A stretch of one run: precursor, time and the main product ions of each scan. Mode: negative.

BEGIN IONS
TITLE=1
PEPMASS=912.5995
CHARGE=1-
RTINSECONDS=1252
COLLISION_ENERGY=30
69.0899 28
69.0920 16
74.9748 4
112.9867 100
152.9967 6
241.0127 7
303.2321 6
307.8123 5
311.2984 5
325.0641 5
537.8973 4
639.9473 5
825.1550 5
END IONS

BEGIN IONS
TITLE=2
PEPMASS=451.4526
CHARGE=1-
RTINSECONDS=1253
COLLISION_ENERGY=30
69.0872 5
79.9882 1
187.0158 1
191.9210 1
287.0124 1
299.8763 1
314.9890 1
451.4525 100
END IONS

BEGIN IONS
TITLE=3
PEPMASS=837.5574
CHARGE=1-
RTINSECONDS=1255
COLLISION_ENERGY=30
78.9594 18
96.9706 3
115.9218 4
152.9968 25
223.0021 14
241.0123 71
242.0159 2
255.2333 75
256.2362 4
259.0224 4
283.2644 100
284.2673 3
297.0381 10
303.2335 4
419.2573 23
581.3108 14
650.0838 2
837.5574 23
END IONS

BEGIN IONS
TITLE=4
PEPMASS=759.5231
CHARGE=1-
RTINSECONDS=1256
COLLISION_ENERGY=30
78.9595 29
136.9655 37
145.8886 6
152.9968 36
243.2064 6
255.2330 72
256.2365 36
269.2490 7
274.1025 6
281.2491 53
282.2527 7
283.2649 100
295.2643 48
296.2679 15
417.2425 7
419.2567 58
431.7350 6
437.2693 8
END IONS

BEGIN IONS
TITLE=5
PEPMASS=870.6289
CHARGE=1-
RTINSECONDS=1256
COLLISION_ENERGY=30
167.0932 6
168.0442 10
253.2174 6
267.2326 9
279.2335 13
281.2490 65
293.2485 11
295.2647 44
303.2331 13
304.2364 7
307.2644 100
321.2805 39
614.9034 7
656.0656 7
754.9457 7
END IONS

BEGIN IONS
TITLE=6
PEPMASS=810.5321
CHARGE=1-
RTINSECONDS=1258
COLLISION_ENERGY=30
62.8958 2
66.0986 3
115.0138 3
140.0127 3
152.9970 7
279.2330 100
281.2489 14
283.2644 40
295.2647 3
367.0970 3
487.9640 3
546.2818 5
740.1892 3
END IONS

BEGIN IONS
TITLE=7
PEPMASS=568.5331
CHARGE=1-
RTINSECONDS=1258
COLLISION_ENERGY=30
87.1154 73
97.1119 75
201.0679 86
240.9612 91
264.2335 97
264.8858 91
287.1645 83
289.1691 84
303.8778 96
389.0955 87
395.1813 83
417.0646 100
END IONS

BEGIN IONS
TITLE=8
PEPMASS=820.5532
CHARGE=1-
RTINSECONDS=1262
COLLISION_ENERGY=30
168.0438 6
253.2173 7
255.2332 15
256.2374 10
267.2332 23
268.2365 18
269.2492 25
270.2521 18
271.2544 5
281.2488 100
282.2521 53
283.2534 13
284.2681 7
295.2644 12
296.2679 14
331.2646 88
359.2959 14
438.2992 9
END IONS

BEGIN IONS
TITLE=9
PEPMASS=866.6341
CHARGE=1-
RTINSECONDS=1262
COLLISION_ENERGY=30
70.0908 6
70.0926 2
281.2491 3
283.2641 3
285.2589 6
303.2328 3
329.2490 100
330.2526 3
357.2803 16
476.3509 6
494.3609 15
END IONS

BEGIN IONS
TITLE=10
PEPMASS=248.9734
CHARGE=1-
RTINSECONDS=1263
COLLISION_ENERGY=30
70.0880 2
103.9213 1
248.9734 100
END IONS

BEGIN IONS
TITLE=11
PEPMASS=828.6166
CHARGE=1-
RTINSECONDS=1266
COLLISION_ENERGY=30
80.0966 5
82.0953 4
103.1038 4
103.9537 4
165.2110 4
183.0133 4
191.1600 5
276.8171 4
292.2946 4
305.2485 21
308.7588 5
319.2646 100
320.2679 6
342.9164 4
396.9336 4
561.6772 5
END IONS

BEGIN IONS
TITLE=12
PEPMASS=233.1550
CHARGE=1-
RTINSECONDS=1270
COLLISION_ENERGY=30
83.0507 2
233.1550 100
END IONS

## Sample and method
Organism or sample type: Homo sapiens
Acquired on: Thermo Q Exactive Orbitrap
Extract: methanol/MTBE/water lipid extraction (upper MTBE phase)
Strain: MiaPaCa-2
Material: pancreatic cancer cells
Sample: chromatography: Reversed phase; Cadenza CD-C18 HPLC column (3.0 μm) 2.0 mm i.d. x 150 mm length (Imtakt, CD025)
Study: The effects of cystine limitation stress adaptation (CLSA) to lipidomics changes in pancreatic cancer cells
